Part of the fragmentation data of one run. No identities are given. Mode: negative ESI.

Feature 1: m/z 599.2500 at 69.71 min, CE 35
vs > 50 %: 283.293 | s 20–50 %: 419.295 315.167 241.007 | w ≤ 5 %: 222.941

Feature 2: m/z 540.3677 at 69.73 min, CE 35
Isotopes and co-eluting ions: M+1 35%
vs > 50 %: 480.447

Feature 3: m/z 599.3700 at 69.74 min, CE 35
vs > 50 %: 283.309 | s 20–50 %: 419.276 241.082 315.097 | w ≤ 5 %: 437.191

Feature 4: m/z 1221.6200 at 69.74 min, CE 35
vs > 50 %: 599.466 | m 5–20 %: 963.003 | w ≤ 5 %: 1154.880 1073.088 669.363 1123.963

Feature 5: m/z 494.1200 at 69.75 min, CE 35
vs > 50 %: 456.242 458.195 | s 20–50 %: 457.283 | m 5–20 %: 449.508 450.362 | w ≤ 5 %: 455.209 440.321 332.076 475.454 344.010

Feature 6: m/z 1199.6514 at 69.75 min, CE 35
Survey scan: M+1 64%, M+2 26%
vs > 50 %: 1183.512 1182.903 | s 20–50 %: 1111.380 1138.269

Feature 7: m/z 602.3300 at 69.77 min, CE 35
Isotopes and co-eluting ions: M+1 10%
vs > 50 %: 285.341 284.322 421.283 | s 20–50 %: 317.160 241.060 315.175 420.315 316.085 242.055 419.369

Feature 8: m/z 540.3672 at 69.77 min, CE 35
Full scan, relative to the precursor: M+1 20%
vs > 50 %: 480.508 | w ≤ 5 %: 504.196

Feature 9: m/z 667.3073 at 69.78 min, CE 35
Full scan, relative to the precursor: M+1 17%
vs > 50 %: 599.487 | w ≤ 5 %: 621.322

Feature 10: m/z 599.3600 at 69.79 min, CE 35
vs > 50 %: 283.314 | s 20–50 %: 315.062 419.382 241.126 | w ≤ 5 %: 222.891

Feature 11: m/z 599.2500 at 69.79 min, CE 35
vs > 50 %: 283.349 | s 20–50 %: 419.367 315.075 241.071 | w ≤ 5 %: 223.049 333.088

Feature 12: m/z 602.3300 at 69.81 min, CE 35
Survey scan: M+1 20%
vs > 50 %: 284.292 283.328 421.281 | s 20–50 %: 241.070 317.079 420.291 315.160 316.074 419.323 243.064

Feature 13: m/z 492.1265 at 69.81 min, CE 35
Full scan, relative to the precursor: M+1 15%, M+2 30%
vs > 50 %: 456.311 | s 20–50 %: 454.203 | m 5–20 %: 455.281 448.319 | w ≤ 5 %: 447.477 386.187

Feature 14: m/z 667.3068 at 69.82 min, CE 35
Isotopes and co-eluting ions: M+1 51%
vs > 50 %: 599.399

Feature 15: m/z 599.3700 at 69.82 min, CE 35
vs > 50 %: 283.273 | s 20–50 %: 419.289 315.118 241.099 | w ≤ 5 %: 222.990

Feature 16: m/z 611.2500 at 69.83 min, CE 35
vs > 50 %: 593.515 567.449 | s 20–50 %: 583.373 592.869 374.289 | m 5–20 %: 523.336 386.268 515.282 345.331 430.405

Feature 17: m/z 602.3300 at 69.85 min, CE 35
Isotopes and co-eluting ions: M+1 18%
vs > 50 %: 283.350 284.300 421.285 | s 20–50 %: 241.014 315.092 316.195 420.328 317.108 243.071 419.256

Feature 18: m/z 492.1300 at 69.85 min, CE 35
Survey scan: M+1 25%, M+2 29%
vs > 50 %: 456.239 | s 20–50 %: 454.173 | m 5–20 %: 455.337 448.293 | w ≤ 5 %: 386.152 447.528

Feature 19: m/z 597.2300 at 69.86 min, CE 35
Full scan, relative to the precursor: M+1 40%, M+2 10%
vs > 50 %: 553.255 | m 5–20 %: 535.403 536.551 267.204 509.355 491.400 331.097 | w ≤ 5 %: 311.029 287.168 239.179

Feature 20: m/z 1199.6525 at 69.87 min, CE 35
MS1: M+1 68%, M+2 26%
vs > 50 %: 1155.680 932.924 823.222 | s 20–50 %: 737.758 989.244 1026.123 451.015 1139.339

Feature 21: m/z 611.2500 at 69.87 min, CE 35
vs > 50 %: 593.422 | s 20–50 %: 567.474 583.388 | m 5–20 %: 371.155 565.165 327.139 566.159 345.307 374.144 195.942

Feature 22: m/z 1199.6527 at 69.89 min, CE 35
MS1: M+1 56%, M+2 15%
vs > 50 %: 699.312

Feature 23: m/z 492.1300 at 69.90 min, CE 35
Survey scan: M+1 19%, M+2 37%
vs > 50 %: 456.240 | s 20–50 %: 454.286 455.511 | m 5–20 %: 448.319 | w ≤ 5 %: 386.464

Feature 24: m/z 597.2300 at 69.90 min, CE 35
vs > 50 %: 553.335 | m 5–20 %: 536.480 535.275 537.472 267.178 313.294 579.355 509.363 357.163 491.395

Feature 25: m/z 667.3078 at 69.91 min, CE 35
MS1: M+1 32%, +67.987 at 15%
vs > 50 %: 599.457 | m 5–20 %: 621.429 | w ≤ 5 %: 649.329

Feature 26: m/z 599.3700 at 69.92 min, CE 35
vs > 50 %: 283.300 | s 20–50 %: 419.272 241.105 315.091 | w ≤ 5 %: 223.084

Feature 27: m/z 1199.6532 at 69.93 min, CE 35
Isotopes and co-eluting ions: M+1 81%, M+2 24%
vs > 50 %: 1176.777 | s 20–50 %: 351.953 849.637 | m 5–20 %: 971.330 577.234

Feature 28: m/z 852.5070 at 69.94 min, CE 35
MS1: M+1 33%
vs > 50 %: 793.612 | s 20–50 %: 792.960 | m 5–20 %: 781.407 701.377 | w ≤ 5 %: 713.741 833.993 295.334 669.800

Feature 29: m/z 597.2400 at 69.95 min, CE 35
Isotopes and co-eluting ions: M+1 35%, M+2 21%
vs > 50 %: 553.246 | s 20–50 %: 536.455 | m 5–20 %: 491.483 535.379 509.231 357.270 267.215 | w ≤ 5 %: 239.287 559.208 512.268

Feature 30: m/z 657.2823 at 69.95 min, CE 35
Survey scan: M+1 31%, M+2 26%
vs > 50 %: 599.460 | m 5–20 %: 639.050 | w ≤ 5 %: 391.189 573.013 565.363

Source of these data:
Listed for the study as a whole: food metagenome, blank sample
Acquired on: LTQ-FT (Thermo Fisher Scientific)
This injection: food: Pork sausage Vienna; organism: food metagenome
Data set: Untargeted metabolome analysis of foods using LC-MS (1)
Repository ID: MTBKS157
